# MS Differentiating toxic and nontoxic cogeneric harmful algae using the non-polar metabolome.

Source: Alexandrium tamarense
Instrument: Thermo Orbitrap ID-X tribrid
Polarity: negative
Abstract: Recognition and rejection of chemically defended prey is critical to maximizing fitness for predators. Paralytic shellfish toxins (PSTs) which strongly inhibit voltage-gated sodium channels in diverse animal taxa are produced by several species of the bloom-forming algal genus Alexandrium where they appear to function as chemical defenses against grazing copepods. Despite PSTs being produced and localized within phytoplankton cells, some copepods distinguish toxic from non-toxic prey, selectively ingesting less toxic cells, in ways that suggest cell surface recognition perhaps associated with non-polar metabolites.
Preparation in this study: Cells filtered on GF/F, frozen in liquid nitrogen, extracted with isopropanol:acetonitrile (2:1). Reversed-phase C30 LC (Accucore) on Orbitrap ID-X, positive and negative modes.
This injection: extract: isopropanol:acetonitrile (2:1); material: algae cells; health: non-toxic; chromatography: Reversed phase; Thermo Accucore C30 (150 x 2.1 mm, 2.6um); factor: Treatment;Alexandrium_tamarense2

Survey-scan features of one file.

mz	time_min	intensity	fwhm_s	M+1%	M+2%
546.743	1.57	1.5e5	3	-	-
197.808	1.58	1.2e6	3	-	-
195.811	1.58	7.0e5	2	-	-
540.749	1.58	5.4e5	7	-	-
199.805	1.58	5.0e5	5	-	-
295.228	1.58	3.0e5	12	-	-
781.475	1.58	1.5e5	4	-	-
419.257	1.59	2.2e5	16	-	-
567.263	1.59	1.5e5	6	-	-
542.747	1.60	7.8e5	6	22	72
351.254	1.60	3.3e5	10	-	-
501.344	1.60	3.0e5	45	-	-
231.932	1.60	1.7e5	9	-	-
385.287	1.61	2.9e5	8	-	-
869.418	1.61	2.1e5	13	-	-
343.227	1.61	9.7e5	9	-	-
410.299	1.61	6.2e5	15	-	-
359.222	1.61	4.5e5	15	-	-
881.418	1.61	3.1e5	6	52	-
889.572	1.61	2.7e5	7	-	-
568.357	1.61	2.7e5	44	-	-
552.364	1.61	2.0e5	14	-	-
257.104	1.61	1.4e5	7	-	-
543.264	1.61	1.4e5	4	-	-
353.200	1.62	1.0e6	6	-	-
805.514	1.62	3.7e5	6	40	-
541.249	1.62	2.5e5	10	-	-
1021.502	1.62	2.1e5	7	-	-
875.556	1.62	1.6e5	8	-	-
1119.645	1.62	1.5e5	3	-	-
919.583	1.63	2.2e5	6	54	-
849.540	1.63	1.8e5	5	-	-
519.311	1.63	1.7e5	8	-	-
473.349	1.63	1.6e5	7	-	-
701.412	1.63	1.5e5	6	-	-
358.268	1.63	1.4e5	7	-	-
341.212	1.64	6.9e5	9	30	-
819.530	1.64	2.5e5	8	61	-
905.567	1.64	2.3e5	5	-	-
344.231	1.64	2.3e5	10	-	-
845.545	1.64	2.1e5	7	-	-
831.530	1.64	2.0e5	5	-	-
931.582	1.64	1.9e5	3	-	-
477.323	1.64	1.5e5	7	-	-
863.556	1.65	2.7e5	7	-	-
293.213	1.65	2.7e5	7	-	-
249.150	1.65	2.4e5	4	-	-
475.284	1.65	2.1e5	15	-	-
663.954	1.65	1.9e5	4	-	-
947.614	1.65	1.9e5	4	-	-
697.417	1.66	3.5e5	41	-	-
833.546	1.66	2.5e5	4	-	-
612.383	1.66	2.4e5	37	-	-
877.572	1.66	2.2e5	7	-	-
607.385	1.66	2.1e5	24	-	-
497.232	1.66	1.9e5	16	-	-
737.485	1.66	1.9e5	5	-	-
263.166	1.67	8.6e5	7	-	-
982.594	1.67	2.3e5	2	-	-
413.166	1.67	1.7e5	7	-	-
777.519	1.67	1.6e5	4	-	-
442.326	1.68	8.9e5	20	-	-
797.470	1.68	1.9e5	7	-	-
604.349	1.68	1.7e5	6	-	-
635.380	1.68	1.7e5	6	-	-
799.485	1.68	1.4e5	12	-	-
662.950	1.69	1.1e6	5	-	-
397.227	1.69	6.6e5	4	-	-
433.281	1.69	2.6e5	7	-	-
895.434	1.69	2.4e5	7	-	-
517.295	1.69	2.2e5	12	-	-
585.327	1.69	1.8e5	7	-	-
465.323	1.70	7.1e5	26	-	-
611.380	1.70	5.9e5	39	-	-
299.259	1.70	4.0e5	8	-	-
489.263	1.70	3.6e5	7	-	-
674.352	1.70	2.8e5	6	-	-
598.367	1.70	2.1e5	8	-	-
337.275	1.70	2.0e5	4	-	-
538.348	1.70	1.8e5	28	-	-
600.383	1.70	1.8e5	17	-	-
328.257	1.71	1.2e6	7	-	-
509.298	1.71	9.0e5	8	25	-
417.242	1.71	3.0e5	10	-	-
343.285	1.71	2.6e5	24	-	-
726.451	1.71	1.7e5	3	-	-
886.551	1.72	9.1e5	4	55	-
448.261	1.72	7.5e5	5	32	-
1167.732	1.72	6.5e5	4	93	28
583.312	1.72	4.6e5	6	33	-
546.345	1.72	4.1e5	6	-	-
283.228	1.72	3.4e5	25	-	-
596.336	1.72	3.3e5	7	-	-
727.427	1.72	2.5e5	34	-	-
441.253	1.72	2.4e5	7	-	-
433.273	1.72	1.9e5	10	-	-
457.318	1.72	1.3e6	12	29	-
513.344	1.72	1.2e6	42	32	-
393.228	1.72	2.4e5	4	-	-
656.409	1.72	2.2e5	15	-	-
398.299	1.73	1.2e6	14	11	-
510.353	1.73	3.9e5	28	-	-
623.380	1.73	3.6e5	45	-	-
681.477	1.74	6.1e5	5	46	-
537.345	1.74	5.8e5	41	-	-
723.487	1.74	4.0e5	7	-	-
749.503	1.74	3.5e5	7	-	-
821.525	1.74	2.5e5	5	-	-
277.145	1.74	2.4e5	6	-	-
466.326	1.74	2.4e5	22	-	-
739.427	1.74	2.3e5	22	-	-
421.296	1.74	2.0e5	22	-	-
673.415	1.75	3.1e5	6	47	-
743.458	1.75	2.5e5	15	-	-
485.280	1.75	2.2e5	5	-	-
759.452	1.75	2.0e5	6	-	-
865.551	1.75	1.9e5	4	-	-
737.503	1.76	7.1e5	6	54	-
666.386	1.76	3.8e5	6	-	-
781.530	1.76	3.7e5	5	38	-
851.571	1.76	3.0e5	6	73	-
879.566	1.76	2.7e5	5	-	-
809.561	1.76	2.5e5	3	-	-
809.525	1.76	2.3e5	8	-	-
455.211	1.76	2.3e5	7	-	-
824.544	1.76	2.0e5	3	-	-
795.509	1.76	1.9e5	4	-	-
881.582	1.76	1.9e5	4	-	-
768.427	1.76	1.8e5	4	-	-
693.422	1.76	1.8e5	13	-	-
767.514	1.77	5.7e5	5	46	-
751.519	1.77	3.7e5	6	-	-
651.375	1.77	3.1e5	7	-	-
863.572	1.77	2.8e5	6	-	-
765.498	1.77	2.8e5	6	-	-
765.535	1.77	2.7e5	4	-	-
724.491	1.77	2.7e5	6	-	-
665.445	1.77	2.3e5	6	-	-
813.394	1.77	1.9e5	3	-	-
424.315	1.78	6.7e5	19	-	-
793.530	1.78	4.4e5	6	-	-
849.556	1.78	3.1e5	6	-	-
415.249	1.78	2.7e5	4	-	-
808.549	1.78	2.7e5	4	-	-
821.561	1.78	2.4e5	4	-	-
837.556	1.78	2.3e5	6	-	-
867.566	1.78	2.2e5	4	-	-
757.474	1.78	2.2e5	5	-	-
805.530	1.78	1.9e5	4	-	-
494.358	1.78	1.8e5	10	-	-
807.509	1.78	1.7e5	2	-	-
529.285	1.78	1.7e5	3	-	-
695.493	1.79	8.3e5	4	35	-
170.833	1.79	5.8e5	5	-	-
172.830	1.79	4.0e5	3	-	-
675.429	1.79	4.0e5	5	-	-
779.514	1.79	3.0e5	4	-	-
777.534	1.79	2.9e5	6	-	-
763.519	1.79	2.7e5	3	-	-
825.556	1.79	2.7e5	3	-	-
707.492	1.79	2.5e5	4	-	-
893.582	1.79	2.0e5	6	-	-
571.294	1.79	1.9e5	4	-	-
525.344	1.80	1.0e6	38	40	-
311.259	1.80	9.6e5	7	-	-
250.145	1.80	4.3e5	5	-	-
168.836	1.80	3.4e5	4	-	-
547.306	1.80	3.1e5	9	-	-
707.438	1.80	2.9e5	23	-	-
721.508	1.80	2.5e5	4	-	-
582.372	1.80	2.5e5	33	-	-
679.406	1.80	2.3e5	35	-	-
687.432	1.80	1.8e5	18	-	-
429.322	1.81	8.1e5	12	32	-
807.545	1.81	5.0e5	7	-	-
543.355	1.81	4.7e5	53	-	-
795.545	1.81	4.4e5	6	-	-
515.360	1.81	3.8e5	22	-	-
447.289	1.81	2.3e5	15	-	-
472.337	1.81	2.2e5	18	-	-
835.577	1.81	1.6e5	3	-	-
379.285	1.82	1.1e6	7	33	-
313.275	1.82	5.9e5	7	-	-
357.301	1.82	4.4e5	14	-	-
520.350	1.82	4.2e5	4	-	-
719.365	1.82	3.0e5	6	-	-
489.300	1.82	2.3e5	4	-	-
515.316	1.82	2.1e5	2	-	-
538.348	1.82	1.7e5	7	-	-
575.335	1.82	1.7e5	4	-	-
555.353	1.83	8.4e5	48	33	-
581.369	1.83	6.8e5	23	-	-
521.349	1.83	4.7e5	9	-	-
449.164	1.83	3.9e5	7	-	-
711.432	1.83	3.8e5	17	-	-
755.459	1.83	3.5e5	23	-	-
535.365	1.83	3.4e5	4	-	-
353.215	1.83	3.2e5	8	-	-
723.433	1.83	3.0e5	16	-	-
709.417	1.83	2.9e5	6	-	-
